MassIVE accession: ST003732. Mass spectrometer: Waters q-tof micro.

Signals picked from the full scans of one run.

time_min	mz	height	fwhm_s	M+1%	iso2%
6.68	833.592	2.1e3	3	77	-
6.68	685.617	2.0e3	4	-	-
6.69	757.575	8.0e3	6	61	21
6.69	715.585	6.5e3	2	-	-
6.69	705.543	3.3e3	4	-	-
6.69	998.756	1.9e3	3	66	-
6.69	882.723	1.6e3	3	55	-
6.69	731.559	9.1e3	3	54	-
6.69	710.630	1.1e4	3	47	21
6.69	741.603	5.4e3	5	53	-
6.69	684.616	4.0e3	3	-	-
6.69	1025.779	1.4e3	2	-	-
6.70	716.588	2.9e3	3	-	-
6.70	857.679	2.2e3	4	53	-
6.70	1005.793	1.5e3	3	-	-
6.70	733.560	1.8e3	5	-	-
6.71	715.597	7.2e3	1	-	-
6.71	660.632	3.2e3	2	-	-
6.71	638.644	3.0e3	2	-	-
6.71	676.660	5.4e3	3	55	11
6.71	734.715	3.5e3	2	50	13
6.71	698.643	1.1e4	3	50	11
6.71	658.650	8.6e3	2	44	-
6.71	856.679	3.9e3	3	-	-
6.71	865.710	2.7e3	3	51	-
6.72	714.618	5.6e3	2	-	-
6.72	818.699	2.8e3	2	59	-
6.72	716.602	2.5e3	1	-	-
6.72	777.683	1.9e3	2	-	-
6.72	878.819	2.0e3	3	-	-
6.72	639.645	1.5e3	2	-	-
6.72	1078.819	2.4e3	3	79	49
6.72	759.569	1.5e3	1	-	-
6.73	874.711	1.9e3	3	-	-
6.73	880.683	1.6e3	2	62	-
6.73	783.590	4.3e3	4	61	23
6.73	767.618	3.8e3	2	50	21
6.73	742.601	2.8e3	6	-	-
6.75	762.661	5.1e3	5	61	-
6.75	777.673	2.2e3	6	-	-
6.75	736.646	9.9e3	7	52	-
6.75	759.576	1.5e3	2	-	-
6.75	790.689	1.5e3	5	-	-
6.75	715.582	3.1e3	2	-	-
6.75	803.685	1.7e3	3	-	-
6.75	764.628	1.5e3	3	-	-
6.76	852.647	3.7e3	3	62	14
6.76	764.672	3.1e3	4	42	-
6.76	1024.772	2.2e3	3	-	-
6.76	1050.802	1.9e3	2	-	-
6.76	712.642	1.4e3	1	-	-
6.76	764.660	3.3e3	3	-	-
6.76	550.593	2.9e3	2	-	-
6.76	1031.828	1.7e3	2	-	-
6.76	1050.789	1.6e3	2	75	-
6.76	887.718	2.1e3	1	40	-
6.76	790.556	1.6e3	10	-	-
6.76	691.604	1.5e3	3	-	-
6.77	694.683	6.9e3	2	56	-
6.77	741.607	2.8e3	2	-	-
6.77	740.623	1.4e3	2	-	-
6.77	924.742	3.3e3	3	-	-
6.78	912.744	4.1e3	3	59	-
6.78	925.746	2.3e3	3	-	-
6.79	722.512	1.9e3	4	29	-
6.79	1000.774	3.7e3	3	66	-
6.79	838.695	2.0e3	3	70	-
6.79	872.720	1.5e3	2	-	-
6.80	859.625	2.6e3	2	-	-
6.80	783.591	3.5e3	4	-	-
6.80	840.723	3.4e3	2	55	-
6.80	793.631	1.8e3	3	56	-
6.81	862.714	3.5e3	3	62	-
6.81	809.606	2.8e3	4	-	-
6.81	833.610	2.8e3	3	-	-
6.81	736.650	1.7e3	3	-	-
6.81	860.628	1.6e3	2	41	-
6.81	855.672	1.5e3	1	-	-
6.81	1052.804	1.4e3	4	-	-
6.81	1054.822	3.1e3	4	-	-
6.81	812.679	2.7e3	4	66	-
6.81	767.618	2.3e3	3	54	-
6.82	833.597	1.8e3	2	-	-
6.82	964.780	1.5e3	4	57	-
6.82	763.669	1.7e3	3	-	-
6.82	834.612	1.8e3	3	62	-
6.83	817.632	1.9e3	3	-	-
6.83	860.714	8.0e3	2	58	-
6.83	887.730	3.8e3	3	47	-
6.83	1078.824	2.4e3	3	-	-
6.83	1054.802	2.1e3	1	-	-
6.83	226.952	2.0e3	6	-	-
6.83	886.728	6.8e3	3	62	26
6.83	990.794	2.0e3	5	-	-
6.85	858.733	3.5e3	6	54	-
6.85	845.749	2.4e3	2	84	-
6.85	990.783	1.8e3	3	-	-
6.85	846.749	1.5e3	2	-	-
6.85	772.578	3.2e3	3	26	-
6.85	974.754	2.2e3	3	91	-
6.85	678.677	1.1e4	2	47	9
6.85	742.666	1.6e3	3	-	-
6.86	754.692	6.1e3	3	56	18
6.86	724.656	1.5e3	1	-	-
6.86	699.055	6.2e3	1	-	-
6.86	771.577	7.1e3	3	-	-
6.87	741.665	7.1e3	4	-	-
6.87	755.693	3.3e3	3	32	-
6.87	722.563	8.2e3	4	20	-
6.87	950.756	3.2e3	2	60	-
6.87	951.748	1.8e3	2	-	-
6.87	1016.809	1.7e3	4	73	-
6.88	750.661	2.6e3	4	47	25
6.88	724.644	2.6e3	4	-	-
6.89	788.674	6.4e3	4	60	-
6.89	835.638	2.0e3	2	-	-
6.89	1080.837	2.3e3	5	-	-
6.89	810.612	1.7e3	1	-	-
6.90	920.315	1.0e4	2	92	77
6.90	833.722	3.3e3	2	26	-
6.90	924.308	2.4e3	3	-	-
6.90	710.715	8.9e3	2	-	-
6.90	690.618	8.1e3	2	49	19
6.92	721.505	3.1e3	3	-	-
6.92	696.694	2.7e3	2	38	-
6.92	1003.792	2.5e3	4	-	-
6.92	790.683	1.9e3	3	45	-
6.92	887.693	9.4e3	3	67	19
6.92	901.647	3.7e3	3	76	-
6.92	197.082	2.5e3	2	-	-
6.92	924.740	1.8e3	4	-	-
6.92	927.638	1.6e3	3	66	56
6.92	547.471	1.4e3	2	-	-
6.93	976.775	8.9e3	3	63	-
6.93	886.677	1.9e3	3	-	-
6.93	721.507	3.3e3	38	-	-
6.93	1002.788	3.2e3	5	-	-
6.93	845.687	1.5e3	2	-	-
6.94	1028.806	3.0e3	4	76	-
6.94	762.662	1.5e3	2	-	-
6.94	840.706	1.4e3	13	-	-
6.94	844.690	1.8e3	2	-	-
6.95	861.640	1.8e3	3	70	30
6.95	949.732	1.5e3	2	-	-
6.95	948.741	3.9e3	3	-	-
6.95	1054.824	4.9e3	3	73	-
6.95	923.733	3.1e3	2	-	-
6.95	820.648	1.8e3	3	-	-
6.95	790.568	1.6e3	2	-	-
6.96	814.692	5.9e3	3	68	-
6.96	835.623	5.6e3	3	51	29
6.96	664.660	3.4e3	3	62	-
6.96	702.617	3.3e3	2	-	-
6.96	856.733	1.7e3	2	-	-
6.96	646.651	5.1e3	3	48	-
6.96	686.643	5.5e3	2	44	21
6.96	819.648	4.3e3	3	-	-
6.96	815.692	3.5e3	2	-	-
6.96	949.744	2.5e3	3	-	-
6.96	855.718	2.2e3	2	-	-
6.96	722.711	1.8e3	2	61	-
6.96	903.739	1.7e3	2	-	-
6.97	952.773	1.2e4	5	65	-
6.97	1004.813	4.9e3	1	-	-
6.97	888.705	1.5e3	2	-	-
6.97	1055.817	2.7e3	2	-	-
6.97	929.771	1.8e3	1	-	-
6.97	696.654	1.5e3	2	-	-
6.98	809.607	6.0e3	3	48	-
6.98	954.781	2.6e3	5	-	-
6.98	950.758	6.2e3	3	58	-
6.98	887.701	2.5e3	1	-	-
6.98	871.733	2.1e3	2	64	-
6.99	788.676	5.6e3	4	-	-
6.99	793.632	3.8e3	3	53	-
6.99	720.559	2.4e3	2	-	-
6.99	829.700	1.9e3	4	-	-
6.99	897.731	2.6e3	1	37	-
6.99	848.725	1.6e3	3	-	-
6.99	845.717	1.5e3	1	-	-
7.00	1080.838	2.8e3	3	71	26
7.00	708.503	1.9e3	2	-	-
7.00	1000.771	2.1e3	2	53	-
7.00	367.337	1.8e3	2	31	-
7.01	922.728	6.7e3	4	-	-
7.01	964.706	2.5e3	3	62	-
7.01	791.564	1.5e3	10	-	-
7.01	896.711	8.9e3	2	65	17
7.01	932.783	1.7e3	2	-	-
7.01	912.683	1.7e3	2	-	-
7.02	923.729	3.8e3	2	-	-
7.02	1026.787	3.0e3	3	69	42
7.02	790.559	2.3e3	16	-	-
7.02	990.713	1.8e3	3	-	-
7.02	1052.797	2.3e3	3	82	-
7.03	897.705	1.9e3	1	-	-
7.05	636.664	2.6e3	1	54	-
7.05	717.601	4.8e3	4	-	-
7.05	886.663	2.2e3	2	80	32
7.05	805.702	5.4e3	5	58	-
7.05	848.690	3.7e3	3	62	-
7.05	906.846	3.4e3	2	68	-
7.05	762.594	1.5e3	1	-	-
7.06	753.663	1.9e3	1	-	-
7.06	186.222	1.6e3	10	-	-
7.06	792.703	5.3e3	6	-	-
7.06	600.570	2.0e3	2	-	-
7.06	766.687	1.2e4	4	38	14
7.06	578.588	3.5e3	3	53	-
7.06	734.577	3.1e3	4	39	-
7.07	779.685	7.4e3	4	52	13
7.07	578.584	3.6e3	2	52	-
7.07	794.720	1.6e3	3	-	-
7.07	712.645	1.2e4	4	45	12
7.07	733.574	5.5e3	4	-	-
7.07	793.706	2.4e3	4	-	-
7.07	718.598	2.2e3	3	-	-
7.09	1056.833	9.5e3	3	61	28
7.09	790.692	6.4e3	9	70	-
7.09	811.620	4.2e3	9	59	-
7.09	722.509	1.9e3	22	-	-
7.09	666.673	1.8e3	3	44	-
7.10	873.632	1.5e3	2	-	-
7.10	967.815	3.9e3	4	-	-
7.10	708.508	2.2e3	5	-	-
7.10	1058.856	1.7e3	2	-	-
7.11	859.696	3.4e3	3	-	-
7.11	879.747	2.5e3	2	-	-
7.11	877.718	1.9e3	3	-	-
7.11	874.639	1.8e3	2	-	-
7.12	833.682	6.0e3	2	71	17
7.12	941.783	4.6e3	3	56	-
7.12	878.733	4.2e3	2	50	-
7.12	891.732	1.9e3	2	-	-
7.12	787.603	1.5e3	2	-	-
7.12	858.693	6.3e3	3	-	-
7.12	881.719	2.7e3	3	-	-
7.12	897.727	1.9e3	2	28	-
7.12	863.689	1.7e3	2	-	-
7.12	167.070	1.6e3	2	-	-
7.13	914.756	6.8e3	3	65	30
7.13	887.691	1.6e3	2	-	-
7.13	940.773	7.6e3	3	-	-
7.13	1028.802	6.0e3	2	-	-
7.13	966.787	2.7e3	2	-	-
7.13	1080.835	1.9e3	3	66	-
7.14	678.676	7.6e3	3	48	9
7.14	661.666	4.6e3	2	29	-
7.14	716.631	4.1e3	2	56	26
7.14	736.725	3.0e3	3	75	-
7.14	1082.850	2.1e3	4	-	-
7.14	1054.817	1.6e3	3	-	-
7.14	1029.809	4.8e3	2	-	-
7.14	837.639	2.6e3	3	65	-
7.14	664.462	2.5e3	3	-	-
7.14	700.657	1.1e4	2	43	10
7.15	660.663	9.8e3	2	-	-
7.15	909.757	1.5e3	2	-	-
7.15	992.801	2.4e3	3	-	-
7.15	913.671	2.3e3	3	-	-
7.15	831.718	1.9e3	7	-	-
7.15	1005.820	1.9e3	1	-	-
7.15	796.649	1.8e3	10	-	-
7.15	842.713	2.2e3	1	-	-
7.16	226.952	2.2e3	20	-	-
7.16	1018.815	2.1e3	4	-	-
7.16	840.703	3.8e3	2	68	-
7.16	795.646	3.6e3	4	-	-
7.16	866.722	2.8e3	4	79	-
7.16	887.662	2.8e3	3	-	-
7.16	845.665	2.6e3	2	-	-
7.16	868.732	2.0e3	2	-	-
7.16	863.642	1.9e3	2	-	-
7.17	861.641	2.9e3	2	-	-
7.17	994.331	7.8e3	2	100	92
7.17	845.682	1.8e3	1	-	-
7.18	888.742	5.3e3	3	47	23
7.18	449.272	1.5e3	3	-	-
7.18	893.740	2.1e3	6	-	-
7.18	871.677	1.8e3	3	-	-
7.19	914.757	4.7e3	2	-	-
7.19	886.762	3.8e3	3	44	-
7.19	959.782	2.4e3	2	56	-
7.19	897.697	1.9e3	3	-	-
7.19	924.725	1.7e3	2	27	-
7.19	919.758	2.6e3	6	-	-
7.19	708.508	2.0e3	7	-	-
7.19	958.780	1.7e3	3	-	-
7.19	984.799	1.7e3	3	67	-
7.19	913.659	1.6e3	1	52	-
7.20	978.782	1.9e3	3	78	-
7.20	892.739	3.2e3	8	-	-
7.21	547.472	5.2e3	5	-	-
7.21	919.747	2.2e3	3	74	-
7.21	843.730	2.8e3	2	-	-
7.21	603.440	1.8e3	3	-	-
7.21	631.477	1.7e3	1	-	-
7.21	573.486	2.1e3	2	-	-
7.21	441.301	2.0e3	2	-	-
7.21	936.777	1.9e3	1	60	-
7.21	837.636	1.7e3	4	-	-
7.21	467.315	1.6e3	2	47	-
7.21	191.179	1.5e3	4	-	-
7.21	869.737	1.5e3	2	-	-
7.22	918.756	3.3e3	11	-	-
7.22	237.112	3.2e3	2	-	-
7.22	177.164	2.4e3	3	-	-
7.22	217.196	2.2e3	4	-	-
7.22	263.129	2.2e3	3	-	-
7.22	163.149	2.1e3	4	-	-
7.22	713.548	2.1e3	2	63	-
7.22	259.240	1.9e3	2	-	-
7.22	781.619	1.9e3	2	-	-
7.22	601.516	1.7e3	9	-	-
7.22	331.191	1.5e3	2	-	-
7.22	895.758	1.5e3	2	-	-
7.22	946.776	1.4e3	2	-	-
7.22	575.503	7.4e3	6	39	-
7.22	548.476	2.5e3	3	44	-
7.22	781.608	2.0e3	2	58	-
7.22	645.485	1.9e3	2	-	-
7.22	331.194	1.9e3	2	-	-
7.22	925.614	1.7e3	2	-	-
7.22	535.378	1.6e3	2	-	-
7.22	245.226	1.5e3	2	-	-
7.22	399.251	1.5e3	3	-	-
7.22	455.316	1.4e3	2	-	-
7.23	779.692	2.5e3	5	-	-
7.23	757.627	2.0e3	4	-	-
7.23	671.499	1.6e3	2	-	-
7.23	667.617	1.6e3	3	-	-
7.23	205.196	1.5e3	3	-	-
7.23	509.364	1.5e3	2	-	-
7.23	1030.820	5.0e3	4	63	-
7.23	821.662	3.4e3	4	67	-
7.23	783.646	1.7e3	5	-	-
7.23	848.688	1.4e3	3	-	-
7.23	816.707	6.6e3	4	64	-
7.23	726.662	6.2e3	2	47	-
7.23	752.676	5.7e3	4	53	25
7.23	731.617	2.4e3	3	50	-
7.24	860.744	2.8e3	3	49	-
7.24	994.779	2.0e3	4	86	-
7.24	189.165	1.6e3	2	-	-
7.24	149.133	2.3e3	5	-	-
7.24	135.117	1.9e3	4	-	-
7.24	818.706	1.8e3	2	-	-
7.24	243.211	1.6e3	3	-	-
7.24	159.117	1.5e3	3	-	-
7.25	1156.005	6.5e3	3	74	34
7.25	589.498	2.9e3	3	-	-
7.25	161.134	2.6e3	3	-	-
7.25	203.179	2.5e3	4	-	-
7.25	175.149	1.8e3	3	-	-
7.26	778.689	3.6e3	6	-	-
7.26	968.774	2.9e3	2	79	-
7.26	584.540	2.3e3	3	-	-
7.26	1152.051	2.0e3	2	28	-
7.26	257.226	1.8e3	3	-	-
7.26	573.483	1.6e3	2	-	-
7.26	971.780	1.5e3	3	-	-
7.26	147.117	1.5e3	3	-	-
7.27	738.746	1.4e3	2	63	-
7.27	680.692	1.2e4	2	49	-
7.27	702.667	4.1e3	2	66	-
7.27	1056.837	3.7e3	4	71	-
7.28	944.770	3.4e3	9	-	-
7.28	576.507	1.8e3	1	-	-
7.28	742.659	1.7e3	1	-	-
7.28	909.786	1.4e3	1	-	-
7.29	842.724	7.2e3	3	70	-
7.29	950.752	6.4e3	3	54	17
7.29	873.691	4.9e3	5	49	16
7.29	847.682	4.9e3	3	53	-
7.29	899.709	1.9e3	4	-	-
7.29	976.768	5.8e3	3	59	-
7.29	1002.784	2.9e3	5	-	-
7.29	890.747	2.3e3	3	89	-
7.29	966.711	1.6e3	5	-	-
7.29	972.794	1.5e3	2	-	-
7.30	883.748	2.2e3	3	-	-
7.30	573.489	2.1e3	2	-	-
7.30	864.649	2.1e3	3	-	-
7.30	889.656	1.6e3	2	-	-
7.30	863.662	3.9e3	2	58	-
7.30	896.747	1.5e3	2	-	-
7.30	804.712	1.5e3	3	-	-
7.30	863.650	3.3e3	2	67	-
7.30	1028.805	2.1e3	3	68	-
7.30	983.819	1.5e3	3	-	-
7.31	844.734	2.0e3	6	-	-
7.31	922.770	1.9e3	2	75	-
7.31	884.750	1.4e3	3	-	-
7.31	817.711	4.5e3	2	-	-
7.31	978.783	3.5e3	3	65	-
7.31	857.732	3.3e3	2	42	-
7.31	945.772	2.5e3	6	-	-
7.31	971.789	2.2e3	3	-	-
7.31	890.679	1.9e3	4	-	-
7.32	821.661	3.7e3	3	59	-
